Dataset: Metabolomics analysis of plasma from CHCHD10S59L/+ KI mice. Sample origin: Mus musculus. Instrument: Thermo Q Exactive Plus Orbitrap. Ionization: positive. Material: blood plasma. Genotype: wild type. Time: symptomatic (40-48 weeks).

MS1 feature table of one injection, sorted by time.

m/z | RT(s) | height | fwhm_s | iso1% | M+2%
120.102 | 986 | 5.3e5 | 16 | - | -
158.154 | 986 | 5.3e5 | 68 | - | -
357.028 | 987 | 6.3e5 | 2 | - | -
395.241 | 987 | 1.9e6 | 3 | 21 | -
456.232 | 987 | 8.7e5 | 3 | - | -
336.088 | 987 | 1.2e6 | 7 | - | -
106.087 | 988 | 1.4e6 | 5 | - | -
220.106 | 988 | 5.8e5 | 3 | - | -
155.131 | 989 | 5.5e5 | 5 | - | -
199.121 | 989 | 1.1e6 | 6 | - | -
114.092 | 989 | 6.8e5 | 26 | - | -
86.061 | 991 | 7.0e5 | 20 | - | -
205.119 | 991 | 2.9e6 | 5 | 8 | 1
70.066 | 991 | 5.1e5 | 73 | - | -
132.102 | 991 | 1.3e6 | 32 | - | -
112.076 | 992 | 6.2e5 | 6 | - | -
74.097 | 992 | 7.5e5 | 34 | - | -
242.079 | 992 | 8.5e5 | 4 | - | -
315.204 | 993 | 9.2e5 | 6 | 17 | -
61.041 | 993 | 7.8e5 | 27 | - | -
242.116 | 993 | 9.0e5 | 6 | 11 | -
290.172 | 997 | 6.3e5 | 5 | 14 | -
86.061 | 999 | 6.0e5 | 3 | - | -
344.168 | 1000 | 1.0e6 | 6 | 23 | -
343.666 | 1000 | 2.6e6 | 7 | 9 | -
112.076 | 1001 | 6.5e5 | 15 | - | -
114.092 | 1003 | 5.7e5 | 8 | - | -
182.986 | 1003 | 1.7e6 | 1 | - | -
144.983 | 1003 | 9.5e5 | 1 | - | -
141.959 | 1003 | 6.0e5 | 1 | - | -
527.851 | 1003 | 1.2e6 | 1 | 33 | 11
504.835 | 1003 | 1.0e6 | 1 | 31 | -
486.824 | 1003 | 6.9e5 | 1 | 31 | 12
86.061 | 1003 | 6.7e5 | 19 | - | -
523.856 | 1003 | 6.3e5 | 1 | 36 | 43
500.840 | 1003 | 5.1e5 | 1 | 49 | 50
83.061 | 1004 | 1.5e6 | 34 | - | -
300.167 | 1004 | 5.2e5 | 9 | 17 | -
114.067 | 1005 | 5.5e5 | 14 | - | -
114.092 | 1005 | 5.4e5 | 5 | - | -
156.150 | 1008 | 1.3e6 | 8 | 9 | -
365.175 | 1009 | 1.5e6 | 6 | 17 | 5
141.959 | 1010 | 5.4e5 | 1 | - | -
182.986 | 1011 | 1.0e6 | 3 | 5 | -
223.145 | 1013 | 1.6e6 | 8 | 16 | -
142.087 | 1016 | 5.3e5 | 5 | 10 | -
182.986 | 1017 | 1.7e6 | 1 | - | -
141.959 | 1017 | 9.3e5 | 1 | - | -
286.106 | 1017 | 6.0e5 | 2 | - | -
74.097 | 1019 | 6.9e5 | 6 | - | -
175.120 | 1019 | 6.3e5 | 2 | - | -
84.082 | 1019 | 6.5e5 | 11 | - | -
88.076 | 1020 | 1.2e6 | 95 | - | -
74.061 | 1020 | 6.4e5 | 25 | - | -
61.041 | 1021 | 7.3e5 | 3 | - | -
98.985 | 1021 | 5.9e5 | 2 | - | -
86.061 | 1021 | 5.8e5 | 5 | - | -
158.118 | 1021 | 5.3e5 | 7 | 11 | -
358.211 | 1021 | 1.2e6 | 4 | 17 | -
130.123 | 1021 | 6.8e5 | 6 | - | -
112.076 | 1022 | 6.7e5 | 17 | 9 | -
206.056 | 1022 | 1.2e6 | 7 | - | -
61.041 | 1022 | 7.8e5 | 2 | - | -
351.159 | 1022 | 5.7e5 | 9 | 15 | -
529.076 | 1022 | 5.4e5 | 10 | - | -
125.000 | 1022 | 8.7e5 | 8 | - | -
98.985 | 1022 | 6.7e5 | 3 | - | -
114.092 | 1023 | 6.1e5 | 17 | - | -
262.051 | 1024 | 1.3e6 | 12 | 6 | 4
521.335 | 1025 | 2.3e6 | 5 | 29 | 5
74.097 | 1025 | 6.8e5 | 1 | - | -
375.225 | 1025 | 1.6e6 | 5 | - | -
237.160 | 1025 | 1.6e6 | 8 | - | -
86.061 | 1025 | 5.6e5 | 2 | - | -
188.116 | 1026 | 2.0e6 | 5 | 15 | -
114.092 | 1028 | 6.1e5 | 2 | - | -
74.097 | 1028 | 7.6e5 | 38 | - | -
114.092 | 1032 | 5.7e5 | 8 | - | -
348.696 | 1032 | 5.8e5 | 6 | 35 | -
112.076 | 1033 | 6.2e5 | 3 | - | -
83.061 | 1034 | 1.3e6 | 28 | - | -
112.076 | 1036 | 5.8e5 | 3 | - | -
61.041 | 1038 | 7.7e5 | 35 | - | -
322.213 | 1041 | 5.2e5 | 7 | 20 | -
162.113 | 1041 | 2.8e6 | 2 | 7 | -
164.074 | 1041 | 1.2e6 | 3 | - | -
147.077 | 1041 | 1.0e6 | 1 | - | -
114.067 | 1041 | 1.0e6 | 5 | 6 | -
204.124 | 1041 | 9.8e5 | 2 | - | -
309.130 | 1041 | 7.8e5 | 1 | - | -
130.050 | 1041 | 7.7e5 | 1 | - | -
342.141 | 1041 | 5.6e5 | 1 | - | -
114.092 | 1041 | 5.8e5 | 9 | - | -
102.056 | 1043 | 1.5e6 | 10 | 4 | -
164.074 | 1043 | 1.3e6 | 4 | 7 | -
351.159 | 1044 | 7.9e5 | 5 | - | -
342.141 | 1044 | 5.6e5 | 1 | - | -
252.135 | 1047 | 7.7e5 | 4 | 12 | -
112.076 | 1048 | 5.5e5 | 10 | - | -
370.709 | 1048 | 5.3e5 | 10 | 41 | -
233.150 | 1049 | 1.5e6 | 3 | - | -
276.124 | 1050 | 6.3e5 | 4 | 26 | -
184.986 | 1051 | 7.4e5 | 2 | - | -
139.988 | 1051 | 6.0e5 | 3 | - | -
303.885 | 1051 | 5.9e5 | 2 | - | -
599.617 | 1052 | 1.7e6 | 2 | 80 | -
114.067 | 1052 | 8.3e5 | 15 | 5 | -
336.229 | 1052 | 1.9e6 | 3 | 20 | 2
204.124 | 1053 | 9.5e5 | 7 | - | -
132.077 | 1053 | 6.9e5 | 7 | - | -
223.989 | 1053 | 5.7e5 | 3 | - | -
112.076 | 1053 | 5.7e5 | 5 | - | -
160.134 | 1054 | 3.5e6 | 1 | 8 | -
218.139 | 1054 | 7.0e5 | 1 | - | -
184.986 | 1055 | 6.5e5 | 5 | - | -
139.988 | 1055 | 5.3e5 | 5 | - | -
329.194 | 1055 | 7.4e5 | 6 | 15 | -
140.119 | 1056 | 1.1e6 | 3 | - | -
260.198 | 1057 | 2.1e6 | 3 | 12 | -
161.129 | 1058 | 1.3e6 | 3 | 7 | -
112.076 | 1058 | 5.4e5 | 1 | - | -
238.156 | 1059 | 1.4e6 | 3 | 11 | 4
112.076 | 1059 | 5.7e5 | 7 | - | -
144.102 | 1060 | 6.3e5 | 19 | - | -
242.127 | 1061 | 1.4e6 | 2 | - | -
507.179 | 1061 | 7.5e5 | 2 | - | -
301.188 | 1061 | 6.5e5 | 2 | 14 | -
212.103 | 1061 | 6.2e5 | 2 | 11 | -
61.041 | 1061 | 5.7e5 | 4 | - | -
586.133 | 1061 | 5.9e5 | 3 | 27 | -
170.093 | 1062 | 1.5e6 | 4 | 7 | -
403.184 | 1062 | 6.7e5 | 3 | 15 | -
156.077 | 1062 | 6.5e5 | 20 | 7 | -
162.113 | 1063 | 3.5e6 | 1 | - | -
119.090 | 1063 | 7.3e5 | 40 | - | -
188.129 | 1063 | 1.6e6 | 1 | 10 | -
139.051 | 1063 | 1.1e6 | 1 | 5 | -
142.123 | 1063 | 9.0e5 | 2 | 11 | -
124.113 | 1063 | 6.6e5 | 1 | - | -
61.041 | 1063 | 6.3e5 | 3 | - | -
233.187 | 1063 | 5.8e5 | 1 | - | -
210.111 | 1064 | 6.4e5 | 1 | - | -
299.136 | 1065 | 6.2e5 | 2 | - | -
74.097 | 1065 | 5.9e5 | 1 | - | -
74.097 | 1066 | 5.4e5 | 4 | - | -
132.066 | 1066 | 5.5e5 | 4 | - | -
195.616 | 1066 | 5.6e5 | 3 | 21 | -
205.155 | 1066 | 2.1e6 | 3 | 10 | 3
228.098 | 1067 | 8.1e5 | 3 | 10 | -
132.066 | 1067 | 6.2e5 | 3 | - | -
331.055 | 1069 | 9.2e5 | 20 | 13 | -
484.278 | 1069 | 9.6e5 | 2 | 27 | -
61.041 | 1070 | 6.0e5 | 4 | - | -
146.166 | 1070 | 3.0e6 | 3 | 7 | -
132.066 | 1070 | 6.3e5 | 3 | 7 | -
102.056 | 1070 | 5.2e5 | 4 | - | -
209.129 | 1072 | 7.4e5 | 3 | 11 | -
351.214 | 1072 | 6.1e5 | 7 | 18 | -
167.013 | 1072 | 1.1e6 | 12 | - | -
61.041 | 1072 | 6.5e5 | 2 | - | -
214.647 | 1073 | 1.3e6 | 3 | 22 | -
132.066 | 1073 | 7.0e5 | 1 | - | -
132.102 | 1073 | 1.4e6 | 53 | - | -
353.196 | 1073 | 9.3e5 | 4 | 30 | -
61.041 | 1073 | 7.8e5 | 1 | - | -
84.081 | 1073 | 1.2e6 | 2 | 6 | -
125.987 | 1073 | 8.1e5 | 8 | - | -
190.157 | 1074 | 1.0e6 | 3 | - | -
131.090 | 1074 | 9.1e5 | 27 | - | -
144.139 | 1074 | 6.0e5 | 3 | - | -
84.960 | 1074 | 5.9e5 | 10 | - | -
251.150 | 1074 | 5.3e5 | 3 | 32 | -
86.061 | 1075 | 7.2e5 | 18 | - | -
298.188 | 1076 | 9.7e5 | 3 | 16 | -
125.987 | 1076 | 7.1e5 | 7 | - | -
369.251 | 1076 | 1.7e6 | 3 | 20 | -
185.129 | 1076 | 1.7e6 | 2 | 22 | -
177.087 | 1077 | 2.0e6 | 28 | - | -
102.056 | 1077 | 7.4e5 | 8 | - | -
100.076 | 1077 | 6.2e5 | 29 | - | -
257.133 | 1077 | 6.6e5 | 3 | 23 | -
114.092 | 1078 | 6.2e5 | 36 | - | -
74.061 | 1078 | 5.4e5 | 7 | - | -
292.652 | 1078 | 2.0e6 | 3 | 23 | -
132.066 | 1078 | 9.8e5 | 4 | - | -
289.646 | 1079 | 2.1e6 | 3 | 24 | -
296.654 | 1079 | 1.0e6 | 3 | 33 | -
289.154 | 1079 | 5.8e5 | 3 | 21 | -
160.061 | 1080 | 2.3e6 | 26 | - | -
119.090 | 1080 | 6.8e5 | 17 | - | -
132.066 | 1080 | 9.8e5 | 2 | - | -
189.087 | 1080 | 6.5e5 | 26 | - | -
162.113 | 1081 | 7.8e5 | 23 | - | -
271.141 | 1081 | 5.3e5 | 3 | 20 | -
74.097 | 1082 | 5.7e5 | 6 | - | -
301.153 | 1082 | 1.8e6 | 2 | - | -
318.157 | 1082 | 1.4e6 | 3 | 29 | -
132.066 | 1084 | 1.0e6 | 5 | - | -
74.061 | 1084 | 6.5e5 | 11 | - | -
114.092 | 1084 | 6.2e5 | 5 | - | -
